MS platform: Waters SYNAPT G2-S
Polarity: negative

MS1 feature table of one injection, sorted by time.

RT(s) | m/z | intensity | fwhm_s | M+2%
702 | 832.741 | 4.1e2 | 120 | -
702 | 271.064 | 3.6e2 | 92 | -
702 | 748.784 | 3.2e2 | 64 | -
702 | 738.748 | 3.1e2 | 51 | -
702 | 489.272 | 2.7e2 | 20 | -
702 | 569.832 | 2.3e2 | 84 | -
702 | 321.210 | 2.2e2 | 124 | -
702 | 212.002 | 1.9e2 | 81 | -
702 | 100.925 | 1.5e2 | 40 | -
702 | 664.870 | 1.4e2 | 41 | -
705 | 254.905 | 5.3e2 | 140 | -
705 | 418.877 | 3.2e2 | 40 | -
705 | 740.832 | 2.3e2 | 28 | -
705 | 448.833 | 1.7e2 | 16 | -
710 | 381.230 | 1.1e3 | 33 | -
710 | 820.710 | 6.0e2 | 145 | -
710 | 822.716 | 5.6e2 | 28 | -
710 | 626.793 | 4.1e2 | 20 | -
710 | 758.820 | 3.0e2 | 41 | -
710 | 724.870 | 2.4e2 | 41 | -
710 | 644.766 | 1.9e2 | 36 | -
710 | 827.729 | 1.6e2 | 28 | -
714 | 684.732 | 2.2e2 | 51 | -
717 | 778.741 | 5.4e2 | 59 | -
717 | 726.726 | 3.7e2 | 33 | -
717 | 374.909 | 3.6e2 | 36 | -
717 | 383.188 | 3.4e2 | 96 | -
717 | 185.006 | 3.0e2 | 25 | -
717 | 142.996 | 2.4e2 | 81 | -
722 | 815.779 | 2.2e2 | 40 | -
722 | 263.960 | 2.0e2 | 48 | -
722 | 674.855 | 1.2e2 | 48 | -
725 | 128.960 | 5.5e2 | 132 | -
725 | 558.800 | 4.2e2 | 84 | -
725 | 328.809 | 2.6e2 | 48 | -
725 | 290.858 | 2.1e2 | 25 | -
725 | 828.736 | 1.4e2 | 53 | -
730 | 846.722 | 5.3e2 | 76 | -
730 | 151.012 | 3.6e2 | 112 | -
730 | 770.705 | 3.1e2 | 36 | -
730 | 831.750 | 2.5e2 | 28 | -
730 | 349.911 | 2.0e2 | 61 | -
730 | 317.956 | 1.8e2 | 36 | -
733 | 280.907 | 9.1e2 | 99 | -
733 | 409.310 | 3.3e2 | 109 | -
733 | 826.806 | 3.0e2 | 36 | -
733 | 768.704 | 2.2e2 | 76 | -
733 | 444.935 | 2.1e2 | 31 | -
733 | 181.003 | 1.8e2 | 36 | -
733 | 172.941 | 1.3e2 | 33 | -
738 | 389.160 | 6.0e2 | 31 | -
738 | 220.954 | 3.2e2 | 100 | -
738 | 821.717 | 2.3e2 | 40 | -
738 | 784.746 | 2.2e2 | 48 | -
738 | 822.759 | 1.7e2 | 64 | -
742 | 213.015 | 7.6e2 | 124 | -
742 | 364.869 | 5.1e2 | 120 | -
742 | 182.921 | 4.3e2 | 36 | -
745 | 121.029 | 4.7e2 | 36 | -
745 | 728.721 | 3.2e2 | 68 | -
745 | 190.928 | 2.9e2 | 25 | -
745 | 616.753 | 2.4e2 | 31 | -
745 | 849.762 | 2.4e2 | 56 | -
745 | 838.728 | 1.4e2 | 23 | -
745 | 136.863 | 1.3e2 | 23 | -
745 | 843.787 | 1.1e2 | 28 | -
750 | 642.762 | 4.7e2 | 88 | -
750 | 528.852 | 2.3e2 | 23 | -
750 | 342.871 | 1.8e2 | 48 | -
750 | 752.710 | 1.5e2 | 41 | -
753 | 157.012 | 7.8e2 | 97 | -
753 | 806.741 | 5.2e2 | 31 | -
753 | 180.923 | 4.9e2 | 88 | -
753 | 350.892 | 3.6e2 | 124 | -
753 | 738.743 | 3.3e2 | 48 | -
753 | 748.788 | 3.0e2 | 60 | -
753 | 274.883 | 2.2e2 | 28 | -
753 | 816.818 | 1.9e2 | 36 | -
753 | 101.941 | 1.8e2 | 31 | -
753 | 506.788 | 1.7e2 | 44 | -
753 | 198.946 | 1.6e2 | 20 | -
753 | 433.872 | 1.4e2 | 28 | -
758 | 246.038 | 3.7e2 | 56 | -
758 | 356.160 | 3.2e2 | 16 | -
758 | 686.740 | 2.1e2 | 84 | -
758 | 377.272 | 1.2e2 | 56 | -
761 | 138.019 | 4.2e2 | 96 | -
761 | 848.718 | 4.1e2 | 84 | -
761 | 196.024 | 3.9e2 | 53 | -
761 | 490.814 | 3.8e2 | 68 | -
761 | 265.937 | 3.4e2 | 43 | -
761 | 244.976 | 2.8e2 | 56 | -
761 | 132.900 | 2.6e2 | 40 | -
761 | 360.973 | 2.4e2 | 44 | -
761 | 491.356 | 2.3e2 | 43 | -
761 | 843.768 | 1.9e2 | 41 | -
761 | 142.928 | 1.9e2 | 53 | -
766 | 752.724 | 4.2e2 | 112 | -
766 | 209.079 | 4.1e2 | 71 | -
766 | 794.718 | 4.0e2 | 16 | -
